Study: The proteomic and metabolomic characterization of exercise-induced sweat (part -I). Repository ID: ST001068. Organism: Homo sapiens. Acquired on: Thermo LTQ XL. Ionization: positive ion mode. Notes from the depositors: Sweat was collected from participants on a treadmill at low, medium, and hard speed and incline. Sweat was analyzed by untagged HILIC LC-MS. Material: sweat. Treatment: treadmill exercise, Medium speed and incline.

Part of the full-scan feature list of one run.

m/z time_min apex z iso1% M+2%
195.123 0.04 1.1e5 - - -
124.087 0.05 1.3e5 - - -
195.122 0.10 1.0e5 - - -
186.854 0.10 1.1e5 - - -
73.076 0.10 7.4e4 - - -
90.055 0.14 1.2e5 - - -
186.848 0.18 8.7e4 - - -
124.087 0.18 1.4e5 - - -
195.123 0.23 1.2e5 - - -
87.092 0.23 1.4e5 - - -
124.086 0.23 1.4e5 - - -
74.060 0.27 1.1e5 - - -
86.096 0.28 1.1e5 - - -
87.091 0.32 1.3e5 - - -
124.087 0.32 1.4e5 - - -
86.096 0.33 1.2e5 - - -
73.076 0.35 1.3e5 - - -
217.106 0.37 1.0e5 - - -
195.123 0.39 1.2e5 - - -
217.104 0.42 1.4e5 - - -
195.122 0.46 1.1e5 - - -
90.055 0.47 1.3e5 - - -
186.869 0.49 1.3e5 - - -
73.076 0.52 1.0e5 - - -
195.123 0.55 1.0e5 - - -
305.268 0.56 1.1e5 - - -
117.091 0.61 1.3e5 - - -
90.055 0.64 9.5e4 - - -
74.060 0.64 1.0e5 - - -
310.230 0.69 1.3e5 - - -
116.070 0.69 1.3e5 - - -
86.096 0.75 1.1e5 - - -
389.249 0.75 1.1e5 - - -
124.087 0.77 1.3e5 - - -
186.877 0.79 1.4e5 - - -
310.230 0.81 9.2e4 - - -
347.184 0.81 1.3e5 - - -
87.091 0.82 1.1e5 - - -
83.060 0.83 9.6e4 - - -
124.086 0.83 9.1e4 - - -
90.055 0.89 1.3e5 - - -
230.248 0.89 1.3e5 - - -
427.158 0.91 1.4e5 - - -
87.091 0.95 1.4e5 - - -
86.096 0.96 1.2e5 - - -
90.055 0.98 1.2e5 - - -
195.122 0.98 1.1e5 - - -
102.066 1.00 1.1e5 - - -
124.087 1.01 1.2e5 - - -
75.100 1.01 8.3e4 - - -
87.091 1.04 1.3e5 - - -
347.185 1.07 1.2e5 - - -
186.876 1.09 1.4e5 - - -
365.277 1.11 1.1e5 - - -
83.060 1.12 1.0e5 - - -
195.122 1.14 1.2e5 - - -
83.060 1.16 8.9e4 - - -
186.860 1.20 1.3e5 - - -
344.299 1.21 1.2e5 - - -
79.989 1.26 8.3e4 - - -
83.060 1.28 9.6e4 - - -
283.049 1.31 1.4e5 - - -
181.037 1.31 1.3e5 - - -
73.076 1.32 8.8e4 - - -
94.065 1.34 1.0e5 - - -
186.850 1.35 1.2e5 - - -
287.045 1.36 1.3e5 - - -
74.060 1.36 1.2e5 - - -
90.055 1.37 9.0e4 - - -
186.875 1.45 1.2e5 - - -
90.055 1.51 1.2e5 - - -
116.070 1.57 1.1e5 - - -
124.087 1.59 1.2e5 - - -
73.076 1.72 7.7e4 - - -
90.055 1.77 1.0e5 - - -
83.060 1.79 8.3e4 - - -
87.091 1.80 1.4e5 - - -
75.100 1.80 9.3e4 - - -
124.086 1.81 1.1e5 - - -
86.096 1.84 9.9e4 - - -
90.055 1.89 1.1e5 - - -
90.055 1.97 1.2e5 - - -
139.050 1.97 1.3e5 - - -
90.055 2.02 1.0e5 - - -
87.092 2.02 1.2e5 - - -
90.091 2.03 1.4e5 - - -
124.087 2.05 9.8e4 - - -
83.060 2.08 9.4e4 - - -
186.897 2.10 1.3e5 - - -
139.050 2.16 1.3e5 - - -
186.866 2.16 1.3e5 - - -
124.086 2.17 1.2e5 - - -
90.091 2.17 1.1e5 - - -
195.123 2.18 1.4e5 - - -
90.055 2.18 1.2e5 - - -
74.060 2.18 1.3e5 - - -
139.050 2.19 1.1e5 - - -
90.091 2.21 8.8e4 - - -
83.060 2.21 8.7e4 - - -
90.055 2.21 1.1e5 - - -
